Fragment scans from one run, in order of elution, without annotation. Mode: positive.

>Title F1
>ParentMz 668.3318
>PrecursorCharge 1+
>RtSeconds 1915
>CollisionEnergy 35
Mass | abundance
:--- | :---
327.1756 | 100.0

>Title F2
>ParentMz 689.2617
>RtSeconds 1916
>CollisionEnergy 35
Mass | abundance
:--- | :---
387.1283 | 4.2
485.4471 | 4.0
513.1497 | 10.2
527.2756 | 100.0
630.5362 | 7.5
653.0653 | 5.7
657.3188 | 4.8
671.3198 | 9.4

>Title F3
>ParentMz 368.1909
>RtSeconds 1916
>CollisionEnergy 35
Mass | abundance
:--- | :---
126.9244 | 10.2
142.9214 | 10.2
189.1062 | 12.2
230.8675 | 32.2
248.8894 | 100.0
315.0233 | 90.0
332.9822 | 15.1
350.2242 | 45.4
351.0404 | 18.5
358.8066 | 11.5

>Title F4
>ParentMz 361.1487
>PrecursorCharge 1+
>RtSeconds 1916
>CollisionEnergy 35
Mass | abundance
:--- | :---
135.0915 | 8.8
153.0374 | 16.6
163.0807 | 32.8
181.0957 | 100.0
199.0031 | 83.6
343.0857 | 8.8

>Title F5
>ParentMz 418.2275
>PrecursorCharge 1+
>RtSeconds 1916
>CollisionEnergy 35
Mass | abundance
:--- | :---
239.1394 | 100.0
399.9669 | 5.2
400.8495 | 18.9

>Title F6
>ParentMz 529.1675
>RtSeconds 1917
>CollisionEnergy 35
Mass | abundance
:--- | :---
297.0232 | 4.5
331.1057 | 9.9
349.1654 | 100.0
366.4544 | 8.4
367.0604 | 96.2
397.1986 | 8.6
399.0851 | 9.6
409.3630 | 5.0
492.9571 | 8.5
511.2036 | 23.5

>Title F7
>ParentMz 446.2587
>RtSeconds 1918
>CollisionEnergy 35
Mass | abundance
:--- | :---
239.0006 | 100.0

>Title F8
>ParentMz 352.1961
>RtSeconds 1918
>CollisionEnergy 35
Mass | abundance
:--- | :---
127.1299 | 49.4
144.8148 | 30.8
183.0850 | 38.0
190.0176 | 100.0
288.0005 | 24.0
294.8429 | 25.6
306.1806 | 43.0
308.0804 | 39.0
325.2651 | 23.7
334.2045 | 91.6

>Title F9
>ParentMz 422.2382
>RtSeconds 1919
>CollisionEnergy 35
Mass | abundance
:--- | :---
225.2314 | 15.3
261.0754 | 100.0
387.0096 | 4.9
404.1041 | 8.9

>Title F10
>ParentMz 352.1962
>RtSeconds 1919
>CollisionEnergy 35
Mass | abundance
:--- | :---
126.9493 | 15.5
144.9817 | 38.0
190.2110 | 33.9
232.0923 | 19.2
289.2246 | 25.9
311.0666 | 37.7
313.2243 | 17.6
315.1365 | 17.5
334.1736 | 100.0
343.0146 | 25.4

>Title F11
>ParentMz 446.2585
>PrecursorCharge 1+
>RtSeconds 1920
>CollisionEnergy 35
Mass | abundance
:--- | :---
239.1221 | 100.0

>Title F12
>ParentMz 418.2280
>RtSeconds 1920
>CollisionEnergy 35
Mass | abundance
:--- | :---
239.0371 | 100.0
400.7623 | 19.5

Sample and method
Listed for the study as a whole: Petroselinum crispum, blank sample
Mass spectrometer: LTQ-FT (Thermo Fisher Scientific)
This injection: tissue: shoot; organism: Petroselinum crispum; treatment: greenhouse grown, 15N labeled
Project: LC-MS analysis of parsley
Repository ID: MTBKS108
